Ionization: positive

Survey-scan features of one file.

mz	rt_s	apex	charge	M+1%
547.504	1063	3.1e1	-	-
217.114	1063	2.4e1	-	-
689.667	1063	2.3e1	-	-
480.454	1063	2.2e1	-	-
604.586	1064	5.6e1	-	-
582.606	1064	5.0e1	-	-
678.671	1064	4.4e1	-	-
563.526	1064	4.3e1	-	-
690.678	1064	4.3e1	-	-
656.602	1064	3.8e1	-	-
569.593	1064	2.9e1	-	-
506.466	1064	2.4e1	-	-
443.333	1064	1.2e1	-	-
197.981	1064	1.2e1	-	-
632.608	1064	6.0e1	-	-
596.611	1064	5.6e1	-	-
537.518	1064	4.2e1	-	-
522.497	1064	4.1e1	-	-
519.454	1064	2.8e1	-	-
625.657	1064	2.6e1	-	-
659.624	1064	2.5e1	-	-
718.734	1064	2.5e1	-	-
756.739	1064	1.9e1	-	-
643.596	1064	1.7e1	-	-
481.450	1064	1.5e1	-	-
766.739	1064	1.2e1	-	-
562.535	1065	5.6e1	-	-
635.624	1065	4.5e1	-	-
538.539	1065	4.4e1	-	-
579.561	1065	4.4e1	-	-
680.698	1065	4.2e1	-	-
524.510	1065	4.1e1	-	-
551.521	1065	4.0e1	-	-
507.466	1065	2.6e1	-	-
541.564	1065	1.7e1	-	-
727.655	1065	1.6e1	-	-
713.694	1065	1.3e1	-	-
564.544	1065	5.9e1	-	-
565.549	1065	4.1e1	-	-
649.643	1065	3.8e1	-	-
637.647	1065	3.6e1	-	-
703.693	1065	2.4e1	-	-
573.520	1065	2.3e1	-	-
465.412	1065	1.6e1	-	-
407.332	1065	1.1e1	-	-
590.566	1066	5.8e1	-	-
550.532	1066	5.6e1	-	-
610.631	1066	5.5e1	-	-
660.645	1066	5.3e1	-	-
605.582	1066	4.1e1	-	-
543.454	1066	3.0e1	-	-
539.538	1066	2.9e1	-	-
136.024	1066	2.9e1	-	-
487.381	1066	1.9e1	-	-
500.513	1066	1.3e1	-	-
650.655	1066	5.9e1	-	-
580.585	1066	5.9e1	-	-
618.599	1066	5.5e1	-	-
524.520	1066	5.0e1	-	-
554.565	1066	4.9e1	-	-
533.479	1066	3.4e1	-	-
546.498	1066	2.9e1	-	-
338.347	1067	5.5e1	-	-
648.645	1067	4.8e1	-	-
670.631	1067	3.3e1	-	-
273.175	1067	3.2e1	-	-
304.980	1067	1.4e1	-	-
569.479	1067	1.4e1	-	-
646.632	1068	3.7e1	-	-
702.668	1068	3.1e1	-	-
730.734	1068	2.2e1	-	-
190.979	1069	3.9e1	-	-
641.622	1069	2.7e1	-	-
121.963	1069	4.3e1	-	-
439.821	1069	4.0e1	-	-
103.508	1070	6.0e1	-	-
284.912	1070	5.7e1	-	-
272.891	1070	4.9e1	-	-
125.970	1070	4.4e1	-	-
137.968	1070	4.0e1	-	-
224.993	1070	3.0e1	-	-
476.734	1070	1.8e1	-	-
399.821	1070	3.5e1	-	-
163.996	1070	2.2e1	-	-
112.963	1071	4.5e1	-	-
158.003	1071	3.8e1	-	-
256.906	1071	3.1e1	-	-
304.897	1072	2.2e1	-	-
479.711	1073	2.4e1	-	-
239.894	1073	5.8e1	-	-
254.916	1073	5.6e1	-	-
145.931	1073	3.0e1	-	-
434.713	1073	2.3e1	-	-
139.931	1073	1.3e1	-	-
463.748	1073	1.1e1	-	-
174.956	1074	4.9e1	-	-
293.863	1074	3.6e1	-	-
133.932	1074	3.6e1	-	-
426.773	1074	2.0e1	-	-
571.655	1074	1.3e1	-	-
169.981	1076	5.5e1	-	-
117.940	1076	2.7e1	-	-
109.022	1076	2.0e1	-	-
137.994	1076	1.3e1	-	-
377.794	1077	1.5e1	-	-
171.997	1077	4.6e1	-	-
512.826	1077	3.1e1	-	-
223.993	1078	2.0e1	-	-
260.874	1078	3.9e1	-	-
110.521	1078	3.2e1	-	-
136.463	1078	1.9e1	-	-
454.794	1078	1.7e1	-	-
129.956	1078	1.5e1	-	-
275.895	1079	5.7e1	-	-
140.961	1079	2.9e1	-	-
112.520	1079	1.3e1	-	-
217.864	1079	1.3e1	-	-
318.802	1080	2.9e1	-	-
271.898	1080	1.9e1	-	-
143.055	1080	1.2e1	-	-
127.456	1080	1.1e1	-	-
146.978	1080	2.5e1	-	-
125.969	1080	1.5e1	-	-
208.418	1080	1.4e1	-	-
361.799	1081	1.9e1	-	-
160.973	1081	1.5e1	-	-
185.988	1082	4.9e1	-	-
103.958	1082	1.2e1	-	-
112.960	1082	3.3e1	-	-
126.969	1083	1.7e1	-	-
136.467	1083	1.4e1	-	-
406.798	1083	1.9e1	-	-
137.981	1083	1.5e1	-	-
115.972	1084	4.1e1	-	-
480.723	1084	3.0e1	-	-
180.996	1084	1.5e1	-	-
171.997	1084	3.2e1	-	-
241.892	1085	3.3e1	-	-
147.973	1085	3.2e1	-	-
256.893	1085	3.2e1	-	-
299.909	1085	1.9e1	-	-
509.725	1085	3.0e1	-	-
244.878	1085	2.5e1	-	-
131.978	1085	2.2e1	-	-
114.971	1086	6.1e1	-	-
259.895	1086	3.8e1	-	-
597.656	1086	1.9e1	-	-
262.870	1086	1.7e1	-	-
263.874	1087	3.9e1	-	-
512.815	1087	1.4e1	-	-
263.870	1088	3.2e1	-	-
149.957	1088	2.6e1	-	-
112.958	1088	2.2e1	-	-
288.891	1088	1.5e1	-	-
334.870	1088	1.4e1	-	-
304.898	1089	3.0e1	-	-
235.873	1090	1.2e1	-	-
481.723	1090	1.2e1	-	-
140.967	1091	1.9e1	-	-
256.894	1091	1.9e1	-	-
112.965	1091	2.6e1	-	-
305.911	1091	1.9e1	-	-
262.863	1091	1.6e1	-	-
291.872	1091	1.4e1	-	-
241.888	1092	2.4e1	-	-
363.794	1092	4.6e1	-	-
102.093	1093	1.3e1	-	-
131.930	1093	1.3e1	-	-
117.962	1093	1.2e1	-	-
100.508	1093	1.8e1	-	-
126.973	1094	1.4e1	-	-
115.972	1095	2.9e1	-	-
144.981	1095	1.4e1	-	-
149.957	1095	1.4e1	-	-
100.511	1096	1.3e1	-	-
276.907	1097	2.3e1	-	-
408.794	1097	4.9e1	-	-
135.946	1097	1.1e1	-	-
156.010	1098	1.6e1	-	-
142.967	1098	5.2e1	-	-
143.966	1098	4.0e1	-	-
363.797	1098	3.3e1	-	-
137.968	1098	1.4e1	-	-
130.967	1099	5.4e1	-	-
303.894	1101	1.2e1	-	-
115.969	1102	2.4e1	-	-
144.973	1102	1.2e1	-	-
363.804	1102	1.5e1	-	-
135.951	1103	1.3e1	-	-
260.888	1103	1.3e1	-	-
126.975	1103	1.3e1	-	-
145.935	1104	3.4e1	-	-
408.784	1104	2.5e1	-	-
143.964	1104	3.6e1	-	-
117.937	1104	2.4e1	-	-
135.948	1107	1.4e1	-	-
111.015	1108	1.2e1	-	-
102.089	1109	1.4e1	-	-
107.955	1109	1.1e1	-	-
408.803	1110	1.8e1	-	-
130.972	1110	4.8e1	1	13
118.946	1110	3.8e1	-	-
258.892	1111	4.9e1	-	-
128.953	1112	3.6e1	-	-
182.988	1112	2.2e1	-	-
185.991	1112	1.5e1	-	-
193.936	1112	1.1e1	-	-
182.983	1114	2.6e1	-	-
155.005	1114	3.4e1	-	-
102.093	1114	1.6e1	-	-
145.955	1115	2.7e1	-	-
201.008	1115	1.7e1	-	-
111.973	1115	1.3e1	-	-
246.867	1116	2.8e1	-	-
117.938	1117	2.7e1	-	-
135.947	1117	2.4e1	-	-
186.963	1117	2.6e1	-	-
263.878	1119	2.0e1	-	-
114.968	1119	1.9e1	-	-
142.966	1121	3.9e1	-	-
117.939	1121	2.6e1	-	-
193.933	1121	1.2e1	-	-
142.962	1122	3.2e1	-	-
139.965	1122	2.8e1	-	-
246.870	1123	2.6e1	-	-
118.948	1123	3.9e1	-	-
128.953	1123	2.8e1	-	-
154.988	1123	2.0e1	-	-
135.947	1124	2.8e1	-	-
263.869	1125	1.4e1	-	-
158.967	1125	6.1e1	-	-
102.096	1125	1.3e1	-	-
258.893	1129	2.2e1	-	-
159.967	1129	1.8e1	-	-
135.951	1129	3.0e1	-	-
142.963	1130	3.1e1	-	-
145.934	1130	3.0e1	-	-
143.964	1131	3.5e1	-	-
128.957	1131	2.6e1	-	-
102.095	1132	1.9e1	-	-
128.952	1133	2.7e1	-	-
159.975	1133	2.3e1	-	-
146.941	1133	1.4e1	-	-
142.965	1135	2.6e1	-	-
246.871	1135	1.9e1	-	-
160.989	1135	1.3e1	-	-
139.966	1136	3.0e1	-	-
159.970	1136	2.6e1	-	-
258.894	1136	2.1e1	-	-
408.789	1137	1.3e1	-	-
185.989	1139	1.8e1	-	-
163.943	1139	1.3e1	-	-
118.945	1140	4.6e1	-	-
100.936	1142	1.2e1	-	-
158.968	1143	5.5e1	-	-
155.013	1143	1.7e1	-	-
160.992	1143	1.3e1	-	-
143.962	1144	3.4e1	-	-
186.959	1145	1.9e1	-	-
155.010	1147	2.4e1	-	-
146.939	1148	1.6e1	-	-
130.973	1148	2.8e1	-	-
145.933	1149	3.7e1	-	-
100.932	1149	1.1e1	-	-
102.092	1151	1.6e1	-	-
128.954	1151	2.1e1	-	-
160.995	1151	1.1e1	-	-
135.948	1154	2.6e1	-	-
128.957	1156	2.4e1	-	-
139.968	1156	1.9e1	-	-
102.093	1160	1.6e1	-	-
128.952	1160	2.1e1	-	-
146.941	1160	1.5e1	-	-
145.937	1161	3.1e1	-	-
142.964	1161	1.5e1	-	-
130.974	1162	2.3e1	-	-
158.964	1164	3.5e1	-	-
